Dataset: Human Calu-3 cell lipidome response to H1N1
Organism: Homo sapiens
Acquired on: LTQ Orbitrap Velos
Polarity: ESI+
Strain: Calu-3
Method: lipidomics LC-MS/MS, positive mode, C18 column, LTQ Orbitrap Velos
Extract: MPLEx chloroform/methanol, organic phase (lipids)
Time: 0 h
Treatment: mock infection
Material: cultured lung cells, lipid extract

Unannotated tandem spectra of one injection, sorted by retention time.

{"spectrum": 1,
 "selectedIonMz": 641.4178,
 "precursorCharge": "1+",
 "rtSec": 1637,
 "moz": [219.1529,248.2561,364.4219,369.2354,385.3637,551.6309,556.5136,581.5104,582.4101,583.4728,584.2707,585.3608,586.0757,595.5165,598.2543,599.2061,623.4720,624.5233],
 "rel": [100,10,10,15,15,12,28,18,10,23,58,80,14,12,15,11,76,72]}

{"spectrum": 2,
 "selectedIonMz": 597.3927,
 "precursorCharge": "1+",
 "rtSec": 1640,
 "moz": [203.2564,219.0869,335.3484,391.0273,449.2121,494.5004,507.6925,512.3526,521.3895,523.6891,524.5684,536.6499,539.4810,575.3794,576.0646,579.5775,580.4402,581.2184],
 "rel": [3,100,2,3,2,3,2,27,7,7,3,4,3,2,3,35,16,3]}

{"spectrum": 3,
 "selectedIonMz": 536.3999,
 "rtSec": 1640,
 "moz": [104.1056,124.9980,149.0426,184.0704,281.0468,299.0572,344.9713,415.0307,536.3988],
 "rel": [100,5,7,26,9,10,3,3,20]}

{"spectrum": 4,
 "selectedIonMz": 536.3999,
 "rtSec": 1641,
 "moz": [280.9529,283.1943,476.0801,477.2597,478.3936,503.1051,504.2763,519.0325,520.1102],
 "rel": [19,2,6,10,3,29,3,100,10]}

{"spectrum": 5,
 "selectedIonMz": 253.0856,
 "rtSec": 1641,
 "moz": [95.0843,98.9832,108.9250,109.0999,116.9664,123.1148,126.9357,132.9611,150.9533,168.9816,193.0000,195.0331,211.0279,217.1902,229.9202,235.1267,235.2014,239.9145],
 "rel": [13,7,55,11,55,6,12,20,13,100,17,52,9,8,60,6,9,12]}

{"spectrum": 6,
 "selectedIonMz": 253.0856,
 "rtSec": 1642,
 "moz": [111.1145,123.0008,125.1144,128.1019,165.1761,169.0785,175.0437,176.9560,179.0558,192.9309,195.0153,196.2216,197.2243,207.1591,211.0040,224.9766,235.2049,236.2672],
 "rel": [3,4,3,3,4,6,12,5,3,32,100,3,14,10,69,3,83,5]}

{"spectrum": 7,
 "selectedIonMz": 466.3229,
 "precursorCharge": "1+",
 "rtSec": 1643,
 "moz": [155.0082,294.3116,312.3217,392.2870,448.3121,466.3222],
 "rel": [5,100,41,12,19,19]}

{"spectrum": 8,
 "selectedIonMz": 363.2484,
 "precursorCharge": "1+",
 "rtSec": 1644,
 "moz": [91.9851,149.0211,252.8054],
 "rel": [2,100,2]}

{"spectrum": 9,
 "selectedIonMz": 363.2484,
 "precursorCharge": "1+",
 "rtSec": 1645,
 "moz": [99.0695,149.0107,247.0086,265.0837,345.2186],
 "rel": [25,17,100,12,5]}

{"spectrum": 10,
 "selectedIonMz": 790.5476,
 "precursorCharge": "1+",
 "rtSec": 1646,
 "moz": [184.0615,271.2588,477.2688,544.4530,591.3674,605.6409,606.4948,637.4889,649.6886,652.5487,692.6681,707.8696,731.5885,758.5264,759.3789,760.0769,772.5638,773.4281],
 "rel": [10,7,8,7,17,100,20,7,10,6,5,6,56,6,6,11,17,13]}

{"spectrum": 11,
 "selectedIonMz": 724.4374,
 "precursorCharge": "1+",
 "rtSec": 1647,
 "moz": [184.0266,364.3357,625.6189,626.5845,637.3660,638.0148,663.4530,664.6481,666.4786,680.3666,681.6138,692.4121,706.4957,707.4575],
 "rel": [3,5,4,6,100,2,6,2,3,2,3,2,9,10]}

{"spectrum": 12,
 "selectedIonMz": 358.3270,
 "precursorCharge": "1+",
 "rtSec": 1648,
 "moz": [102.0900,105.0321,106.0355,229.9203,252.2644,254.2794,264.2644,267.9641,269.9623,270.2755,282.2751,297.2747,300.2855,318.8520,322.3054,328.8477,340.3159,358.3273],
 "rel": [100,13,4,6,4,3,3,5,9,7,54,6,69,46,6,12,14,44]}

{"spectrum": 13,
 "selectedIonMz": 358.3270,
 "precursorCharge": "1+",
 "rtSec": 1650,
 "moz": [105.0832,114.0106,115.1351,132.9592,183.9902,216.1553,228.1405,246.1693,266.2862,282.2998,298.3087,299.1548,300.2574,313.2350,323.2956,330.2824,340.2816,341.1999],
 "rel": [5,3,4,3,4,4,4,16,4,15,8,8,95,4,3,10,100,40]}

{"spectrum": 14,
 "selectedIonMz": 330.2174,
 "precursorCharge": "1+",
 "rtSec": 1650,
 "moz": [95.0845,97.1318,98.9826,130.0852,148.0941,209.0938,210.0968,251.9232,264.2887,265.9400,270.2376,274.9579,288.9479,294.3113,301.3597,304.9391,312.3215,330.2184],
 "rel": [4,2,7,4,4,4,4,3,2,4,14,2,2,4,2,2,42,100]}

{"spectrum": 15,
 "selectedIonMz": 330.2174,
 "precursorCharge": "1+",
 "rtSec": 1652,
 "moz": [206.0742,234.7456,242.1807,245.1449,252.1252,253.1368,254.1577,256.2444,261.9409,267.2403,270.3249,272.1969,284.1161,286.0387,288.1623,295.1779,312.2687,313.2689],
 "rel": [3,2,2,3,5,5,21,7,3,3,37,10,3,4,7,4,100,11]}

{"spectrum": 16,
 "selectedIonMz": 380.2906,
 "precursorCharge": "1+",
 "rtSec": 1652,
 "moz": [212.1038,268.1659,321.2057,324.2278,380.2893],
 "rel": [2,15,1,12,100]}

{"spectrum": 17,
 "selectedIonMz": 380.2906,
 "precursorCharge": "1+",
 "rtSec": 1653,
 "moz": [212.0519,268.1032,321.1710,324.1866,345.2655,362.2846,363.2131],
 "rel": [5,100,6,73,2,14,3]}

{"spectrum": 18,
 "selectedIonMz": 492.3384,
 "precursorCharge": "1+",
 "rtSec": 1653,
 "moz": [155.0082,320.3269,338.3371,418.3019,474.3274,492.3358],
 "rel": [5,100,48,14,22,24]}

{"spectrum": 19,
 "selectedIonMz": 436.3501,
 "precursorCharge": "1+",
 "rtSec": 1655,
 "moz": [98.9828,124.9980,184.0704,210.9468,436.3483],
 "rel": [4,15,14,1,100]}

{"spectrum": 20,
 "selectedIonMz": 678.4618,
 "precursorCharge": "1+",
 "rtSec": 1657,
 "moz": [183.9800,524.5546,558.5511,582.1066,593.0767,614.9904,617.4786,620.4211,634.1912,660.4055,661.4274],
 "rel": [100,3,5,2,4,3,4,3,3,14,56]}

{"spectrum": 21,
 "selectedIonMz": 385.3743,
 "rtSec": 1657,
 "moz": [324.3217,385.3733],
 "rel": [100,21]}

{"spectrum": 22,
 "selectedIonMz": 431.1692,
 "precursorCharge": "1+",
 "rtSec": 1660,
 "moz": [160.9527,178.9585,214.9931,224.9383,242.9647,255.0379,279.0638,281.1167,311.2582,312.2634,319.0082,320.8776,335.1337,343.1313,357.0890,375.0573,413.1276],
 "rel": [67,13,2,37,5,5,5,3,29,9,42,10,9,2,4,100,5]}

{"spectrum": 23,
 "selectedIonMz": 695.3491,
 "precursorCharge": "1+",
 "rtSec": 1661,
 "moz": [184.0872,185.0489,439.3770,572.0270,575.4063,597.6428,610.3298,634.7341,635.3859,637.3245,638.0873,652.0265,658.7255,662.7713,676.5113,677.6277,678.6195,686.8213],
 "rel": [12,4,6,7,4,5,8,8,14,100,5,6,4,4,7,10,5,4]}

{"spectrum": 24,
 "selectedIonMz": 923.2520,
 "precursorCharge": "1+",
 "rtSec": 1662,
 "moz": [315.0524,333.0620,437.0282,477.0586,493.0892,495.0687,511.0990,923.2507],
 "rel": [3,2,3,38,100,3,9,37]}

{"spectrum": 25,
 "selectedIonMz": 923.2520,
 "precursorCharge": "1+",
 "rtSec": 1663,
 "moz": [477.0664,493.0933,671.1241],
 "rel": [12,100,3]}

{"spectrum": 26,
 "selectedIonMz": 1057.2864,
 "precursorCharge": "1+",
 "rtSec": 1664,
 "moz": [161.0339,177.0284,359.0058,359.0754,393.0104,415.1377,429.1529,477.0814,515.0002,571.0626,611.0934,625.1089,627.1237,645.1342,655.1303,805.1619,979.3004,1057.2872],
 "rel": [3,2,2,3,3,16,3,2,2,6,18,5,16,33,2,18,3,100]}

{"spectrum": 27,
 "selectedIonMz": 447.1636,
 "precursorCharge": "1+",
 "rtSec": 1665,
 "moz": [91.0530,112.9984,147.1147,159.0783,161.0339,165.0287,177.0285,179.0442,215.1396,223.0485,240.9987,241.0592,259.0096,271.2018,279.1102,335.0396,391.1017,447.1631],
 "rel": [1,2,12,2,7,3,7,3,4,7,2,1,30,3,4,7,12,100]}

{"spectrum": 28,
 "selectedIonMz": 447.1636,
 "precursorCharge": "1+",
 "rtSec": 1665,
 "moz": [177.0456,215.0632,222.9571,241.1208,259.0522,271.2951,279.2204,335.0946,391.1169,392.1232,429.3856],
 "rel": [2,5,7,4,9,9,11,41,100,2,4]}

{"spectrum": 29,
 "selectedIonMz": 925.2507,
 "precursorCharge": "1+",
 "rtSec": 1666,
 "moz": [317.0510,439.0262,477.0586,478.0613,479.0565,493.0891,494.0936,495.0876,497.0670,513.0977,925.2502],
 "rel": [3,3,3,4,36,9,11,100,3,9,42]}

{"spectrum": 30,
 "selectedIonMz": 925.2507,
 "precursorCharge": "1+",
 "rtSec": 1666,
 "moz": [477.0726,478.0894,479.0748,493.1335,494.1032,495.0804,673.1694],
 "rel": [5,4,14,37,38,100,3]}

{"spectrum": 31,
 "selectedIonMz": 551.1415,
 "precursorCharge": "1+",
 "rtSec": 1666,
 "moz": [104.1057,120.9804,138.9907,148.9862,184.0705,299.0173,373.1049,437.0282,473.1569,477.0582,493.0892,511.0989,551.1412],
 "rel": [2,5,16,2,10,7,4,4,2,33,90,10,100]}

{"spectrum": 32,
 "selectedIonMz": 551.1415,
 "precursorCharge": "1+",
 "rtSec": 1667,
 "moz": [184.1015,299.1159,490.7526,491.4647,493.0854,494.1671,495.1344,508.2222,532.4219,533.4587,534.2296],
 "rel": [5,2,2,3,100,8,2,3,10,15,4]}

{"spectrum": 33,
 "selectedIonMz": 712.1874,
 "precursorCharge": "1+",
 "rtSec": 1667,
 "moz": [104.1056,121.1013,133.0286,184.0705,191.1411,213.7652,229.9962,267.0922,333.0032,351.9406,359.0016,415.1338,507.1340,520.2338,521.2359,554.9164,685.1725,694.4736],
 "rel": [21,5,5,100,13,5,5,5,6,5,7,7,7,9,20,5,16,5]}

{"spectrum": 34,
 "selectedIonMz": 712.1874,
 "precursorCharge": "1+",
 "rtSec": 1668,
 "moz": [184.0437,339.3596,613.5169,627.1029,637.3607,651.1854,652.3821,653.4783,654.3768,656.2369,658.0966,667.7426,669.4690,685.1908,693.4657,694.5038,702.5103,703.5012],
 "rel": [7,6,9,8,8,19,16,28,10,7,6,6,6,100,17,28,7,6]}

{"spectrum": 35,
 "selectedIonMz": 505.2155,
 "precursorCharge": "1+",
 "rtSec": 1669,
 "moz": [243.1738,290.1587,363.1826,420.1910,428.9878,444.3476,445.3474,446.3339,447.2984,459.1750,462.3757,483.4215,486.7336,487.4982,488.3985,489.2377,496.4443,499.7052],
 "rel": [8,12,7,13,8,17,33,8,17,8,31,11,29,100,51,13,20,11]}

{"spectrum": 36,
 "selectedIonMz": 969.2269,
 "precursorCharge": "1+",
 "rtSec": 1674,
 "moz": [537.0797,538.1184,539.0835,540.0184],
 "rel": [21,21,100,2]}

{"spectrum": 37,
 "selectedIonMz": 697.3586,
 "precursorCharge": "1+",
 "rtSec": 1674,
 "moz": [147.1147,184.0705,224.9753,260.9894,265.9847,266.9854,337.0183,357.0699,393.0807,413.0504,449.1435,469.1083,525.1730,581.2350,637.2960,638.2988],
 "rel": [6,4,14,2,5,59,11,3,29,2,3,5,6,6,100,4]}

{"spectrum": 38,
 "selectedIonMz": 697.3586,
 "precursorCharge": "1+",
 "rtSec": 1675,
 "moz": [519.3211,577.5861,599.4964,637.3165,638.4509,679.5690,680.5085],
 "rel": [3,3,11,100,6,3,3]}

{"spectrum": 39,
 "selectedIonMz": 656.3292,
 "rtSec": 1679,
 "moz": [284.1505,400.3282,402.2605,455.3931,458.3896,536.4523,564.3525,571.2565,584.0309,593.4232,595.6763,598.0236,600.4305,620.0453,629.1914,638.3443,639.3663,642.8484],
 "rel": [6,4,4,5,4,14,7,9,5,6,5,3,3,4,6,13,100,4]}

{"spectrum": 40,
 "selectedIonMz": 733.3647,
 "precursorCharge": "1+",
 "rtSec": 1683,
 "moz": [183.9756,206.1161,539.2042,547.4498,592.4977,619.3636,648.2340,660.2998,672.1302,673.5371,674.7107,676.4229,677.4154,689.4386,697.3563,698.4479,715.3060,716.4475],
 "rel": [100,7,7,14,8,8,10,10,10,15,9,8,10,9,11,10,44,28]}

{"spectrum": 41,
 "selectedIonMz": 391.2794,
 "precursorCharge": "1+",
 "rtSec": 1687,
 "moz": [71.0928,148.9742,166.9756,251.1129,261.1209,279.1111,331.1375,333.3112,335.0626,373.3903,374.2767],
 "rel": [9,84,15,8,26,100,3,2,7,14,2]}

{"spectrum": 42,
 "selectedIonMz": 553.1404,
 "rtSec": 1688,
 "moz": [184.0706,185.0742,479.0562,494.0940,495.0875,513.0966,553.1400],
 "rel": [100,6,4,5,27,3,68]}

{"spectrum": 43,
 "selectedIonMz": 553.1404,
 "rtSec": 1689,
 "moz": [183.9997,184.9778,493.3123,494.2618,495.1313,496.1089,510.2102,534.4583,535.3530],
 "rel": [100,7,5,6,34,5,2,6,8]}

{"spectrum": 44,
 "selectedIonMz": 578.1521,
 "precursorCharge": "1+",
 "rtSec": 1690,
 "moz": [265.2294,266.1319,360.1136,490.4475,494.2038,495.2148,517.6257,518.3946,520.3141,526.7021,537.0491,543.3664,551.1865,559.4799,560.4942,561.4386,569.0726,569.9839],
 "rel": [9,4,4,4,6,11,8,16,11,5,14,5,100,18,51,46,11,6]}

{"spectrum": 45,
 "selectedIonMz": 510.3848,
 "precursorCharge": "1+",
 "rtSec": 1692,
 "moz": [104.1057,124.9981,167.9773,184.0706,449.2338,510.3835],
 "rel": [100,4,2,19,4,46]}

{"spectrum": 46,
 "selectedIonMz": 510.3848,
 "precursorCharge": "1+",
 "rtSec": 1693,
 "moz": [104.1128,167.9400,184.0577,418.2094,423.0896,425.1727,449.2494,450.3355,451.1056,452.1787,455.1812,468.0586,478.3560,480.1785,492.4043,493.4742,501.2583,501.9637],
 "rel": [33,15,5,4,6,5,100,11,7,9,3,3,3,4,44,48,4,10]}

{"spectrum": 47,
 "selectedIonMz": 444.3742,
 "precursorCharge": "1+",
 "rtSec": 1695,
 "moz": [220.0318,311.2035,325.2826,326.9056,328.3852,329.2057,337.2293,359.1473,369.7465,371.3715,380.9275,384.1420,385.2651,386.1329,395.1273,404.8048,426.2414,427.2537],
 "rel": [4,100,11,4,4,3,3,11,8,3,4,11,14,9,4,3,33,15]}

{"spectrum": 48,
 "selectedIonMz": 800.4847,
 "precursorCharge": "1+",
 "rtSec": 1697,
 "moz": [184.0175,432.1208,530.2257,593.7902,617.5325,697.3584,713.5758,715.6378,739.4716,740.7911,741.5640,742.5525,744.4956,765.5989,782.7413,783.6937,785.9489,791.4479],
 "rel": [50,13,12,25,20,14,17,27,18,21,100,20,14,27,50,12,23,12]}

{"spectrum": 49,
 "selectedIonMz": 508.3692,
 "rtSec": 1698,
 "moz": [180.9954,240.1439,307.1275,346.2440,367.3896,375.2148,421.2469,445.5380,447.5085,449.2492,450.2202,451.0395,452.4112,472.5020,490.5278,491.5063,499.4964,508.3750],
 "rel": [5,11,4,4,5,2,6,4,5,5,10,3,3,2,27,12,2,100]}

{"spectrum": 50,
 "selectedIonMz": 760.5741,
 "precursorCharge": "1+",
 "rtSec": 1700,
 "moz": [184.0085,219.0808,282.1432,469.3314,505.1690,524.2991,525.2583,575.6350,629.3292,630.2949,631.3454,675.2714,686.3169,687.3977,701.4624,702.4119,742.6730,743.5055],
 "rel": [100,7,4,6,6,11,15,7,4,6,20,5,3,5,4,3,8,14]}

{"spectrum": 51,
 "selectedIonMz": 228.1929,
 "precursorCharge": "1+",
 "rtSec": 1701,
 "moz": [97.1101,175.1165,193.1380,210.1409,211.1479],
 "rel": [2,36,83,15,100]}

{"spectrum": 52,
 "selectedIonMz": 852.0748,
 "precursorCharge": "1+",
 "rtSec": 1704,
 "moz": [645.7274,731.4736,748.6572,753.4385,761.4961,763.3711,764.7509,765.7449,767.1604,769.6416,792.4189,793.5941,808.0366,809.1399,815.5242,832.9265,833.9934,835.0221],
 "rel": [5,6,5,4,4,5,12,8,5,6,9,44,5,7,7,6,28,100]}

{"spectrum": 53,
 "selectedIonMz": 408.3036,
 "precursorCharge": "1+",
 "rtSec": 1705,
 "moz": [220.1891,221.1160,222.1976,249.0319,250.1755,266.1830,273.1156,294.1506,304.1896,305.0836,334.3112,347.3912,348.1441,362.3024,363.3576,390.3599,391.3732,399.2910],
 "rel": [37,96,35,48,100,81,15,31,25,12,17,19,20,81,24,61,63,19]}

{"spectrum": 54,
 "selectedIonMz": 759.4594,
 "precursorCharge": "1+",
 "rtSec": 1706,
 "moz": [184.0052,185.0789,217.1521,219.1351,281.0682,282.1313,468.2347,503.2906,504.0952,524.3832,605.7298,630.1724,686.3241,700.5198,701.6161,715.4456,741.5586,742.4940],
 "rel": [42,7,13,18,7,6,31,9,10,100,18,68,13,13,11,7,20,20]}

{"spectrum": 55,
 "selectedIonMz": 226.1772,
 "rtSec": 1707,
 "moz": [149.0970,163.1437,173.0724,191.0277,208.1284,209.0966],
 "rel": [3,4,30,38,100,63]}

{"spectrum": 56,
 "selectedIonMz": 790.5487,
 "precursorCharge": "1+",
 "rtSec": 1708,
 "moz": [133.0843,135.9277,184.0704,185.0747,224.9734,260.1988,355.9573,381.0280,475.2074,477.2164,478.2216,519.0283,521.5323,585.5248,607.4920,731.4722,734.3600,790.5593],
 "rel": [4,3,100,7,3,3,3,3,5,22,15,3,3,3,3,5,3,4]}

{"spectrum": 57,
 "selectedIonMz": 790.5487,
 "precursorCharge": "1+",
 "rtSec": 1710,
 "moz": [184.0116,477.3070,478.2483,508.3573,520.1782,591.4160,604.5994,605.5900,607.4800,649.5400,729.5847,731.5149,732.2845,734.3911,747.5022,761.6407,772.6268,773.6792],
 "rel": [11,51,39,6,5,9,5,100,10,15,5,64,13,6,16,8,34,26]}

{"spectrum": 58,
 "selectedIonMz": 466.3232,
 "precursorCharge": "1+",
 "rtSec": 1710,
 "moz": [155.0083,155.1409,294.3115,312.3216,392.2869,448.3119,466.3219],
 "rel": [3,3,100,36,10,13,11]}

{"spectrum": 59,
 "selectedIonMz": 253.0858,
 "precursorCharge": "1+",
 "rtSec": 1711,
 "moz": [95.0843,108.9251,109.0999,116.9664,123.1153,126.9353,132.9611,150.9539,168.9816,193.0000,195.0330,196.1660,211.0266,217.1920,229.9201,235.1617,235.2009,239.9159],
 "rel": [11,67,9,53,8,13,25,16,100,12,58,8,7,6,49,6,9,16]}

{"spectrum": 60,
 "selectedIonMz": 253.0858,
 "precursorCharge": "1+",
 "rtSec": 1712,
 "moz": [59.0842,95.1078,151.1902,157.0878,163.0964,169.1181,175.1036,177.1198,179.1367,193.0979,193.8619,195.0493,207.1646,211.0618,217.1663,225.2270,235.1392,236.0280],
 "rel": [35,4,10,3,5,11,14,5,4,17,4,77,9,49,20,3,100,5]}
